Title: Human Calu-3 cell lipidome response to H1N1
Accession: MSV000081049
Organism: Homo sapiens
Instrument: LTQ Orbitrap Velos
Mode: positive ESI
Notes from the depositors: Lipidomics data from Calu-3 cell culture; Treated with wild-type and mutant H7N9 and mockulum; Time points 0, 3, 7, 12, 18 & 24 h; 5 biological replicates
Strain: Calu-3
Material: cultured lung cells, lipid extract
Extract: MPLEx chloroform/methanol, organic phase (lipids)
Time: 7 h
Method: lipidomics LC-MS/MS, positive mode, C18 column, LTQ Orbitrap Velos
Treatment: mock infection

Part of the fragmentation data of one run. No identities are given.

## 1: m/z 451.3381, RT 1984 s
433.2697;100.0 395.1800;35.5 434.3519;26.0 244.9834;22.5 391.2726;22.3 392.4820;19.3 365.9978;17.8 406.7733;13.8 415.3399;12.7 443.2109;11.4 378.2856;11.4 364.1899;10.8 423.2917;9.6 257.0756;9.0 387.2279;8.3 377.2684;7.8 335.2965;7.3 410.0996;6.6 247.1432;6.4 415.9936;6.2 339.2559;6.1 408.2667;5.8 140.0497;5.4 419.3535;5.0 316.2954;4.7 314.2897;4.6 287.0417;4.6 367.0193;4.5

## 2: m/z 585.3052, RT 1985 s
195.0031;100.0 567.4479;54.5 568.5298;20.2 413.3107;19.8 371.2541;19.3 525.1575;16.2 566.5684;13.3 500.2591;8.7 576.4959;8.1 526.5930;7.6 497.5524;6.8 540.4403;6.2 543.9132;6.1 577.4343;5.2 539.1419;5.0 550.4071;4.8 549.5035;4.6 386.3873;4.2 542.7403;4.2 341.3763;4.2 501.3455;4.0 511.1832;3.8 487.7370;3.7 199.1178;3.7 389.3405;3.5 317.3569;3.5 467.0370;3.4 527.4895;3.4

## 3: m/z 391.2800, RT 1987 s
279.1110;100.0 148.9553;86.7 113.0478;26.6 261.0147;21.4 166.9680;18.8 71.0889;6.3

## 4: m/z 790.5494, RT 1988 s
605.5128;100.0 773.4690;12.8 731.6233;11.7 572.2155;11.3 772.4757;9.0 754.8926;7.4 730.3325;5.9 465.4764;4.9 591.3944;4.8 769.9818;4.7 390.4478;4.7 692.6877;4.1 352.1926;3.7 645.1361;3.5 592.8676;3.5 734.7617;3.3 759.7362;3.3 671.5065;3.2 688.0546;3.1 319.3959;2.4 547.2509;2.4 550.3291;2.4 670.6481;2.3 746.4792;2.3 443.6696;2.2 672.2168;2.1 760.3728;2.1 748.1295;2.0

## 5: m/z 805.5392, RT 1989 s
788.6787;100.0 620.6229;45.6 787.5010;40.5 662.6309;29.1 413.2430;21.1 415.3066;17.0 414.3291;14.7 602.6764;12.4 789.4418;11.1 746.4476;9.9 747.5320;8.9 663.6638;8.6 545.5571;7.3 773.4841;5.8 541.5720;5.6 592.7529;4.9 479.4526;4.6 661.2186;4.5 705.2375;4.3 674.5361;4.3 684.7585;4.2 457.2679;4.1 184.1364;3.9 731.6809;3.6 775.6078;3.5 416.3568;3.5 718.1046;3.4 708.6698;3.4

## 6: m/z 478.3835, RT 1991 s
461.4082;100.0 460.4576;86.7 391.1758;48.3 459.7902;39.2 469.7723;26.3 443.3943;17.0 468.8239;15.9 442.3671;15.4 418.6653;14.7 273.2448;13.0 286.2003;12.9 420.2984;12.7 334.1910;9.3 415.6915;8.3 212.1309;8.3 462.0356;8.2 422.2338;8.1 323.3394;7.2 434.3831;7.1 393.3628;7.0 289.3008;7.0 432.4523;7.0 379.6613;6.7 283.1998;6.6 362.3657;6.1 320.2785;5.6 436.3483;5.5 476.2960;5.2

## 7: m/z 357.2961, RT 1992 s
316.8542;100.0 115.0376;79.0 267.9646;28.4 326.8490;21.6 227.9227;14.1 357.2909;10.5 287.0016;8.9 133.0476;6.0 95.0846;3.6 148.8652;3.0 95.9990;2.6

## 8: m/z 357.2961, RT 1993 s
245.1248;100.0 339.2307;71.8 132.9128;29.7 227.1712;21.4 325.2717;18.7 244.0609;16.1 213.1706;15.9 193.0301;10.3 197.2117;10.1 207.0949;9.5 115.0051;9.4 340.1042;9.0 269.2085;7.0 220.1180;5.7 313.3765;4.9

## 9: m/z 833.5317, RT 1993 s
184.0708;100.0 746.4693;29.7 219.1711;22.0 552.3361;12.8 770.4947;11.2 185.0742;10.8 163.1093;7.1 124.9976;4.0 208.1971;3.9 432.0796;3.7 745.4703;3.4 829.1981;3.4 334.1744;3.3 174.9989;3.2 390.3840;3.2 617.2484;3.2 182.7792;3.0 596.5679;2.9 226.9110;2.9 491.9989;2.8 114.0280;2.8 125.8866;2.8 232.2527;2.8 426.6711;2.7 249.1405;2.6 489.7664;2.5 203.7605;2.5 381.3979;2.5

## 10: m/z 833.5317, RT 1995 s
704.4089;100.0 746.5951;41.6 770.5035;32.6 815.6270;25.3 760.3625;23.0 648.4993;13.0 745.7135;11.5 771.5128;11.5 686.3601;9.9 774.4955;9.6 747.9813;9.5 742.4318;9.2 355.1557;8.3 797.8658;6.6 552.4171;6.5 733.5719;6.4 789.4337;6.0 773.5687;5.7 184.0535;5.2 592.2098;4.8 696.4457;4.7 817.5699;4.5 801.6328;4.5 430.1914;4.3 775.9172;4.2 462.3359;4.0 219.1891;4.0 486.3671;3.8

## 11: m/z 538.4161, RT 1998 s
104.1058;100.0 538.4150;33.2 184.0708;22.7 124.9982;4.4 167.9774;2.7

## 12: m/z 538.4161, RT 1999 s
521.2129;100.0 505.2063;48.2 520.4490;40.3 283.1808;11.0 522.1023;9.5 168.0104;8.6 480.3238;7.0 475.0431;5.6 506.1597;5.4 453.1065;5.1 504.0484;4.8 478.7242;4.8 516.4674;4.2 495.3214;4.1 282.0938;4.0 281.1945;3.1 416.2837;3.1 477.0528;3.0 530.4435;2.9 184.1317;2.9 529.1158;2.5 493.3465;2.5 366.2841;2.5 464.3116;2.4 397.8551;2.4 208.2505;2.3 536.6166;2.2 240.1689;2.2

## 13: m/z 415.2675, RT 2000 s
415.2666;100.0 302.1405;27.7 303.1429;13.1 301.1369;10.9 189.0130;4.0 190.0162;2.8 171.0025;2.0 191.0187;1.3 172.0069;1.2 344.9691;0.8

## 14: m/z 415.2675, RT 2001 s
302.0995;100.0 397.1978;63.8 303.1263;43.9 301.1600;29.1 355.2605;14.8 398.3604;13.6 357.0732;11.8 341.1894;9.1 406.2657;6.5 388.1282;6.3 227.0305;6.2 329.8802;6.2 371.2162;5.6 295.1993;5.3 272.8155;4.7 137.1338;4.6 209.2277;4.6 351.9560;4.3 380.3457;4.3

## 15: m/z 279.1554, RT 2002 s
149.0213;100.0 95.0845;6.4 222.1133;6.1 203.8259;5.6

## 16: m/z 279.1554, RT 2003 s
167.0778;100.0 261.1531;87.7 205.1356;50.7 262.1635;23.5 209.1600;12.4 149.1085;11.3 145.0698;8.9 197.1804;8.8 233.2894;6.9 161.0991;6.6 77.9327;5.4 166.1872;5.3 270.9895;5.2 187.1861;4.8 195.0941;4.7 193.1277;4.6 251.0940;3.9 219.1960;3.7 122.9967;3.5 153.1270;3.2 127.0921;3.1 156.8915;2.7 113.1503;2.1

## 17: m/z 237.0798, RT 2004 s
195.0334;100.0 116.9666;82.7 134.9769;10.3 237.0800;6.8 152.9871;2.9

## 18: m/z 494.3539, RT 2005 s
322.3424;100.0 340.3528;41.7 476.3429;19.6 494.3531;19.0 420.3180;12.1 155.0083;4.4

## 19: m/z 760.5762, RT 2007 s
184.0037;100.0 743.5730;87.9 617.4281;44.2 742.5242;21.5 485.3050;13.7 299.1703;10.2 575.6106;8.2 505.1963;5.3 606.7853;4.0 547.4973;3.6 694.7164;2.9 675.2347;2.9 699.6490;2.9 281.1053;2.8 620.4677;2.8 504.1718;2.6 282.0584;2.3 733.4453;2.1

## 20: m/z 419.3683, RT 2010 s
401.3507;100.0 327.3024;68.9 149.0150;45.9 167.0400;42.9 309.2433;27.3 275.2029;25.7 130.9791;23.8 127.0981;19.1 345.3615;14.2 383.4223;13.8 132.9705;10.3 293.2084;10.3 253.1853;7.8 402.3746;5.3 371.2780;5.1 115.0604;4.9 359.1685;2.8 291.3319;2.8 97.0902;2.4 373.2132;2.3 183.1656;2.2 410.9833;2.1 141.1601;2.0

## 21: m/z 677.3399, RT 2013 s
659.5600;100.0 617.4584;80.7 619.4885;57.4 658.7760;53.8 660.6107;41.3 618.7573;30.6 184.0454;29.4 605.3489;29.1 592.3087;25.4 621.3087;23.6 579.3352;23.1 507.2781;22.7 634.0775;20.3 668.8398;18.6 284.2755;17.5 650.1250;17.4 539.4126;17.3 613.6938;17.2 668.2193;17.0 491.4405;16.3 641.1030;16.2 475.5318;14.9 595.6167;14.9 492.4276;14.7 283.1722;14.5 637.9255;14.0 275.2369;12.9 394.3815;12.2

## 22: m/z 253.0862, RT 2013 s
168.9816;100.0 108.9250;38.5 229.9202;36.6 195.0334;30.9 116.9665;27.3 132.9612;17.2 150.9537;13.3 211.0276;11.6 239.9161;9.7 192.9995;9.3 109.0997;7.7 126.9356;7.7 235.1625;7.4 123.1156;6.5 95.0844;6.1 217.1910;5.7 150.9717;5.3 235.2015;5.1 195.0992;4.4 207.2088;4.3 235.1237;4.1 196.1658;3.8 217.1516;3.7 137.1304;3.5 97.1001;3.4 135.1146;3.1 211.1447;3.0 123.0785;3.0

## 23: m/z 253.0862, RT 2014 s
195.0053;100.0 235.1944;94.5 211.0071;82.7 193.0645;35.6 217.1619;18.1 207.2234;13.6 168.9928;7.4 197.0948;6.5 176.9457;6.3 175.0905;6.3 151.1233;4.9 236.2960;4.8 179.1800;4.7 109.1434;4.5 123.0471;3.4 139.0260;3.0 141.1176;2.9 133.0726;2.9 125.1411;2.8 225.2098;2.7 189.0835;2.4 191.1742;2.3 205.1703;2.2 211.8398;2.1 97.0571;2.1

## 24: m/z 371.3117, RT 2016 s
259.1184;100.0 241.0943;40.0 128.9887;29.8 355.0397;24.9 146.9982;24.2 328.9987;23.8 353.1864;17.3 195.0682;4.7 311.0851;3.8 111.0783;3.7 295.0123;2.6

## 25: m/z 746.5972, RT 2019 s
183.9913;100.0 728.5087;37.4 729.4552;25.4 605.6013;19.4 219.1517;18.6 220.1274;7.8 547.3408;4.9 561.5220;4.4 520.3506;3.8 502.4821;3.2 626.3007;3.1 673.3805;3.0 631.5800;2.9 604.9646;2.5 463.2042;2.2 701.7703;2.0 623.8477;2.0

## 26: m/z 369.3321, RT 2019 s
327.0734;100.0 324.3221;6.1 109.0997;5.2 161.1295;4.1 95.0842;4.0 97.0998;3.1 147.1152;3.1 193.0177;2.8 106.0854;2.8 135.1150;2.8 243.2055;2.3 189.1598;2.2

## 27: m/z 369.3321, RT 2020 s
267.2552;100.0 327.0423;67.1 285.2499;55.0 339.3876;48.5 351.2276;42.8 313.1381;16.9 309.2636;13.1 281.0837;12.3 243.1212;9.0 328.2152;8.5 352.2715;7.4 283.2172;7.3 295.0368;7.2 324.3425;7.0 219.2113;5.6 259.3005;4.7 233.2357;4.7 182.9316;4.2 299.3272;4.1 323.2706;3.7 287.2851;3.7 211.1492;3.7 311.2318;3.5 308.3779;3.4 334.3712;3.4 340.1837;3.0 215.1332;2.9 360.7411;2.9

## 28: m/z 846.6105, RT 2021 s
661.7462;100.0 828.5901;55.6 787.5868;12.0 759.6033;7.1 768.5479;6.9 564.1902;6.3 829.6970;5.9 705.4847;5.4 603.7615;4.9 830.3412;4.8 810.9702;4.5 831.9707;4.4 745.4152;4.0 818.8346;3.9 702.6628;3.8 723.4877;3.5 492.2850;3.5 761.3934;3.5 582.2568;3.4 687.5000;3.4 802.3484;3.3 772.4360;3.1 783.9050;3.1 811.6941;3.0 801.4893;3.0 813.3936;2.9 748.6466;2.8 841.7719;2.6

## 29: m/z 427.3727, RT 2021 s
111.0426;100.0 129.0529;56.6 101.0585;52.1 147.0629;4.3 427.3746;3.9 409.3441;2.7 269.2069;2.7 105.0325;2.5

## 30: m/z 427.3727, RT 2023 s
269.1432;100.0 287.2749;23.9 129.0176;12.0 409.2691;6.6 410.2499;5.2 111.0588;4.0 367.2339;3.0 315.2474;2.6 141.1585;2.1

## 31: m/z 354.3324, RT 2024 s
103.0741;100.0 354.3327;70.7 285.0057;16.3 163.1305;5.4 95.0844;4.5 119.0689;4.4 109.1000;3.1 330.9166;2.7 97.1003;2.6 266.9955;2.4 251.0067;2.3

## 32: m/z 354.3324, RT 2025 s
103.0810;100.0 175.0239;84.7 337.3206;46.4 336.3497;41.2 310.0462;19.8 309.3512;15.6 88.1065;14.4 267.2632;14.2 318.2261;9.6 319.1434;9.4 311.1055;7.5 266.2731;7.4 296.2707;7.3 211.0860;7.0 294.1594;6.9 270.1714;5.2 322.0846;5.1 111.0933;4.7 214.1065;4.6 280.1260;4.2 137.1409;4.0 252.2781;3.6 191.0898;3.5 109.1027;3.3 326.1992;3.0 300.2155;2.8 198.0708;2.8 269.0860;2.7

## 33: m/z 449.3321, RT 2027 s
431.3765;100.0 405.2780;17.9 432.3674;16.8 413.2412;13.8 393.1401;11.4 389.3327;9.7 319.2805;8.6 377.2517;7.6 243.1427;5.9 440.9225;5.7 361.3283;5.3 255.2444;5.2 153.1141;5.1 386.0251;5.0 193.0125;5.0 375.2693;4.8 277.3155;4.6 141.1863;4.5 184.1736;4.5 406.8286;4.4 387.3659;4.1 350.3658;3.4 280.9879;3.3 309.2935;3.3 211.0739;3.3 409.4194;3.0 226.0238;2.9 327.3992;2.8

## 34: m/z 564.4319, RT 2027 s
104.1058;100.0 564.4308;73.8 184.0707;12.3 133.0842;3.5 124.9983;2.2

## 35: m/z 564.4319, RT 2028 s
547.3314;100.0 546.3403;45.0 479.3696;10.9 548.4617;10.5 505.4240;9.6 364.1552;9.1 371.1402;8.4 529.3031;8.0 506.5501;7.7 270.1635;7.3 477.3755;6.8 521.3486;6.2 507.2650;6.2 504.6513;5.4 503.7924;5.3 534.0946;5.3 476.5180;5.1 532.3834;4.9 467.4586;4.9 459.7069;4.8 555.6648;4.4 528.0722;4.0 516.3729;3.4 252.1723;3.3 480.2171;3.0 363.2538;2.8 184.0413;2.8 309.0901;2.7

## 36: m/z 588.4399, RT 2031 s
313.2330;100.0 111.0426;32.4 201.1092;30.3 101.0585;21.4 129.0529;20.3 115.0740;3.5 183.0991;2.7 157.1203;2.4

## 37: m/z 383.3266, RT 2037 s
383.3261;100.0 365.3152;25.8 175.1094;11.0 95.0843;4.1 157.0989;3.5 189.1245;3.5 109.0998;3.4 159.1144;3.3 271.2017;2.9 145.0993;2.8 253.1918;2.4 325.2838;2.4 147.1145;2.4 123.1153;2.1 239.1760;2.0 173.1296;2.0 213.1609;2.0 219.2080;1.9 177.1250;1.9 121.0996;1.8 257.1862;1.7 205.1921;1.7 149.1307;1.6 225.1603;1.6 111.1153;1.6 133.0993;1.5 211.1452;1.5 137.1302;1.4

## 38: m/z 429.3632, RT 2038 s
98.9831;100.0 208.9503;60.0 318.9182;11.2 359.0236;8.1 341.0137;7.0 370.9583;5.9 371.9532;3.3 361.9584;2.6 149.0428;2.2

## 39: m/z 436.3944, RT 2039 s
98.9830;100.0 210.9473;12.5 212.9439;7.8 124.9983;4.4 184.0708;2.4 100.9872;2.4 105.0684;2.3 208.9500;2.2

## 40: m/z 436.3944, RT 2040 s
391.2766;100.0 322.8729;24.1 324.9221;23.8 323.9385;22.4 418.2807;18.6 419.2304;17.9 351.1008;8.6 376.2513;7.9 325.9642;7.1 427.7357;6.8 321.8982;6.7 390.3559;6.0 320.9333;4.3 326.8929;3.6 272.1968;3.5 404.3553;3.0 378.1891;3.0 210.9361;2.9 314.0752;2.9 419.9910;2.6 211.8427;2.4 312.1865;2.3 374.0994;2.2 305.0956;2.2 392.7587;2.1 239.2526;2.1

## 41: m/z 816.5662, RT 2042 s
798.5996;100.0 184.0249;51.5 631.5554;21.6 757.6368;19.6 636.4573;14.1 780.7391;11.4 675.7032;9.5 773.4916;8.5 620.4860;5.9 793.1005;5.7 482.4441;5.3 480.4635;4.7 606.6213;4.1 684.7189;3.9 269.1254;3.7 676.7771;3.6 597.9805;3.5 598.6439;3.2 799.5142;3.2 524.4741;3.1 435.4212;3.1 518.3807;2.9 458.3308;2.8 529.6958;2.8 657.7594;2.6 654.6735;2.6 718.5081;2.6 756.4453;2.5

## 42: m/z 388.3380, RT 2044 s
371.2244;100.0 370.4183;20.2 347.1783;8.9 346.1756;8.3 155.1235;7.5 328.0589;5.7 330.0666;4.4 360.1254;4.1 167.8829;3.7 353.2640;2.7 287.1642;2.6 307.3210;2.4 312.2436;2.2 269.1859;2.2 378.8895;2.0

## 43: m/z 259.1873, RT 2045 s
147.0686;100.0 241.1827;95.9 129.0810;30.1 213.0941;24.8 217.0223;22.8 223.0870;16.1 163.1452;9.3 217.8402;7.8 171.1694;7.5 152.9941;7.3 192.1923;5.4 135.0616;4.7 178.8321;3.3 185.0834;2.8 202.0796;2.3 113.0998;2.1

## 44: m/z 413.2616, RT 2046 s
301.0819;100.0 395.3580;38.9 269.1287;37.9 273.1816;31.4 255.1207;28.2 287.2301;14.9 185.0238;10.6 129.0109;8.7 396.2249;8.3 313.2231;8.3 394.6851;7.8 353.0307;7.7 370.9961;6.6 281.1255;5.2 329.2633;5.0 309.1872;3.1 263.1885;2.8 321.1360;2.7 213.0063;2.7 175.1773;2.7 355.0424;2.6 195.0539;2.5 170.9725;2.4 302.2003;2.2 162.9982;2.2 357.0577;2.2

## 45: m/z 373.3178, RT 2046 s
111.0426;100.0 129.0529;67.5 187.0939;48.8 112.0458;43.9 101.0584;43.3 130.0563;37.5 246.9568;26.9 102.0619;18.0 284.2607;16.5 131.0567;13.5 312.2949;13.3 147.0624;12.6 169.0831;10.7 149.0680;10.0 355.2889;9.3 140.9892;9.0 227.1261;8.7 197.0382;7.2 364.6561;6.2 289.8676;6.0 273.3263;5.9 113.0491;5.9 291.7702;5.4 105.0473;5.3 141.0671;5.3 236.1749;5.1 122.8456;5.1 354.2848;4.8

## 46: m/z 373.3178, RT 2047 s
260.2258;100.0 261.2471;100.0 355.3103;34.3 243.1966;32.4 146.9872;27.7 129.0727;26.7 259.1913;22.6 357.1535;21.6 130.0959;17.6 242.1745;15.7 149.0353;15.0 148.0850;13.3 187.1111;9.3 312.3120;8.6 241.2611;8.6 131.1137;8.5 111.0267;6.7 245.2364;6.0 112.0882;4.7 356.3201;4.2 244.2075;3.9 299.1329;3.4 289.1423;3.1 275.2483;3.0 313.3061;3.0 315.0383;2.9 337.1734;2.6 269.2071;2.5

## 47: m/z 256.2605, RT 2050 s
238.2103;100.0 239.1727;62.6 153.8229;21.4 102.1329;21.3 220.2545;15.7 196.1023;13.6 198.1078;10.3 214.9872;10.0 181.8601;9.4 224.1125;8.9 181.1614;8.9 213.1340;8.5 158.0122;7.7 195.1760;7.5 212.1357;6.8 214.2563;6.4 171.0777;5.8 112.1370;4.5 149.1516;3.9 161.0873;3.4 222.1685;3.3 200.2067;2.6

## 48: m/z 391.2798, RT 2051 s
279.0632;100.0 148.9765;81.2 261.0426;25.2 113.0281;22.3 166.9799;18.5 71.0800;6.1 373.2600;2.2

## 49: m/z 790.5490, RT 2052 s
605.6194;100.0 773.6827;33.1 731.6207;27.6 772.6426;19.6 184.0771;18.4 591.4930;15.5 515.3828;12.5 513.4569;8.7 479.1097;7.2 185.0578;6.8 314.2915;6.5 606.2829;5.9 739.9418;5.7 746.4854;5.6 494.2592;4.8 580.1630;4.6 313.2930;4.6 534.6427;4.5 506.3395;4.3 730.5635;3.7 649.5609;3.6 353.2502;3.5 574.5153;3.4 705.6366;3.3 403.2802;3.3 643.5791;3.2 177.0277;3.2 727.0232;3.2

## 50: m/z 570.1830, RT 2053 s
521.1066;100.0 373.0631;21.7 553.3221;18.2 509.4539;13.9 371.1472;13.5 372.1403;7.0 552.4295;6.6 561.9131;4.9 527.4871;4.5 551.4836;4.4 553.9736;3.1 510.3281;3.0 505.2775;2.6

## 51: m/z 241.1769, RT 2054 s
223.2029;100.0 181.1310;17.9 195.1409;17.0 205.2558;13.7 129.0895;11.2 135.1071;7.1 224.1073;5.7 97.0528;5.6 183.1132;5.3 209.1544;4.9 109.0763;4.9 157.1024;4.1 185.1681;3.8 171.1186;3.5 117.1049;2.3
